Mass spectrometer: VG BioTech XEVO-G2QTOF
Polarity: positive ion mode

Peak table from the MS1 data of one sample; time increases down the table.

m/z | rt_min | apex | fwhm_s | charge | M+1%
293.211 | 8.62 | 2.1e2 | 2 | - | -
113.019 | 8.62 | 2.0e2 | 4 | - | -
190.960 | 8.62 | 1.2e2 | 2 | - | -
163.041 | 8.62 | 2.5e2 | 4 | - | -
223.991 | 8.62 | 2.1e2 | 3 | - | -
421.230 | 8.62 | 1.4e2 | 3 | - | -
141.981 | 8.62 | 1.2e2 | 3 | - | -
153.125 | 8.62 | 1.2e2 | 3 | - | -
158.961 | 8.63 | 2.9e2 | 8 | - | -
512.307 | 8.63 | 2.3e2 | 2 | - | -
139.983 | 8.63 | 1.9e2 | 3 | - | -
91.507 | 8.63 | 1.5e2 | 4 | - | -
149.927 | 8.63 | 1.5e2 | 5 | - | -
140.996 | 8.63 | 1.3e2 | 4 | - | -
275.201 | 8.63 | 1.1e2 | 2 | - | -
110.019 | 8.65 | 2.1e2 | 5 | - | -
94.042 | 8.65 | 2.1e2 | 2 | - | -
151.033 | 8.65 | 1.1e2 | 3 | - | -
381.079 | 8.66 | 1.1e2 | 6 | - | -
281.244 | 8.66 | 1.9e2 | 4 | - | -
102.032 | 8.66 | 1.7e2 | 5 | - | -
156.988 | 8.66 | 1.5e2 | 2 | - | -
279.234 | 8.67 | 3.1e2 | 1 | - | -
449.105 | 8.67 | 1.8e2 | 4 | - | -
190.954 | 8.67 | 1.5e2 | 4 | - | -
149.935 | 8.67 | 1.2e2 | 2 | - | -
227.195 | 8.67 | 1.1e2 | 2 | - | -
184.976 | 8.68 | 2.0e2 | 1 | - | -
114.016 | 8.68 | 1.1e2 | 1 | - | -
297.241 | 8.68 | 3.5e2 | 1 | - | -
112.520 | 8.68 | 2.5e2 | 2 | - | -
186.982 | 8.68 | 2.5e2 | 11 | - | -
160.092 | 8.68 | 1.2e2 | 2 | - | -
142.121 | 8.68 | 1.8e2 | 4 | - | -
148.064 | 8.68 | 1.3e2 | 2 | - | -
176.092 | 8.68 | 1.2e2 | 2 | - | -
111.521 | 8.69 | 3.9e2 | 5 | - | -
112.517 | 8.69 | 2.6e2 | 3 | - | -
141.980 | 8.69 | 1.8e2 | 2 | - | -
195.993 | 8.69 | 1.2e2 | 11 | - | -
190.953 | 8.70 | 1.3e2 | 1 | - | -
131.535 | 8.70 | 1.1e2 | 2 | - | -
449.109 | 8.70 | 1.3e2 | 4 | - | -
355.105 | 8.70 | 1.7e2 | 1 | - | -
279.232 | 8.71 | 3.5e2 | 1 | - | -
227.199 | 8.71 | 1.4e2 | 2 | - | -
94.044 | 8.72 | 1.8e2 | 1 | - | -
188.957 | 8.72 | 1.2e2 | 2 | - | -
158.962 | 8.72 | 2.6e2 | 12 | - | -
355.092 | 8.73 | 1.2e2 | 3 | - | -
184.987 | 8.73 | 3.8e2 | 4 | - | -
110.021 | 8.73 | 2.6e2 | 1 | - | -
148.061 | 8.73 | 1.9e2 | 2 | - | -
141.984 | 8.73 | 1.9e2 | 1 | - | -
186.959 | 8.73 | 1.4e2 | 4 | - | -
91.505 | 8.73 | 1.4e2 | 2 | - | -
114.016 | 8.73 | 1.2e2 | 1 | - | -
139.987 | 8.74 | 3.7e2 | 2 | - | -
297.238 | 8.74 | 3.0e2 | 2 | - | -
112.522 | 8.74 | 1.5e2 | 3 | - | -
147.929 | 8.74 | 1.9e2 | 2 | - | -
227.203 | 8.75 | 1.5e2 | 1 | - | -
110.017 | 8.76 | 2.1e2 | 3 | - | -
213.185 | 8.76 | 1.2e2 | 1 | - | -
158.003 | 8.76 | 1.2e2 | 2 | - | -
523.296 | 8.76 | 1.1e2 | 2 | - | -
153.126 | 8.76 | 1.5e2 | 2 | - | -
449.103 | 8.76 | 1.4e2 | 3 | - | -
160.983 | 8.76 | 1.1e2 | 3 | - | -
190.956 | 8.77 | 2.0e2 | 2 | - | -
184.980 | 8.77 | 3.2e2 | 3 | - | -
113.016 | 8.77 | 3.2e2 | 4 | - | -
279.233 | 8.77 | 3.1e2 | 7 | - | -
297.243 | 8.77 | 1.8e2 | 2 | - | -
114.016 | 8.77 | 1.5e2 | 2 | - | -
141.987 | 8.78 | 1.6e2 | 1 | - | -
156.986 | 8.78 | 1.6e2 | 2 | - | -
186.954 | 8.78 | 1.2e2 | 6 | - | -
163.041 | 8.79 | 2.3e2 | 1 | - | -
142.121 | 8.79 | 1.6e2 | 1 | - | -
165.982 | 8.79 | 1.3e2 | 4 | - | -
141.982 | 8.79 | 1.8e2 | 6 | - | -
131.535 | 8.79 | 2.0e2 | 4 | - | -
163.037 | 8.80 | 3.4e2 | 2 | - | -
355.109 | 8.80 | 1.4e2 | 1 | - | -
195.996 | 8.80 | 1.2e2 | 3 | - | -
281.249 | 8.80 | 2.4e2 | 4 | - | -
132.530 | 8.80 | 1.5e2 | 2 | - | -
224.165 | 8.83 | 1.2e2 | 5 | - | -
91.507 | 8.83 | 1.1e2 | 3 | - | -
112.521 | 8.83 | 1.8e2 | 3 | - | -
147.933 | 8.84 | 1.5e2 | 6 | - | -
156.991 | 8.84 | 1.4e2 | 3 | - | -
130.047 | 8.84 | 1.3e2 | 5 | - | -
131.531 | 8.84 | 2.0e2 | 4 | - | -
153.127 | 8.84 | 1.4e2 | 1 | - | -
112.517 | 8.85 | 2.6e2 | 1 | - | -
140.992 | 8.85 | 2.1e2 | 2 | - | -
148.063 | 8.85 | 1.4e2 | 4 | - | -
188.962 | 8.85 | 1.3e2 | 2 | - | -
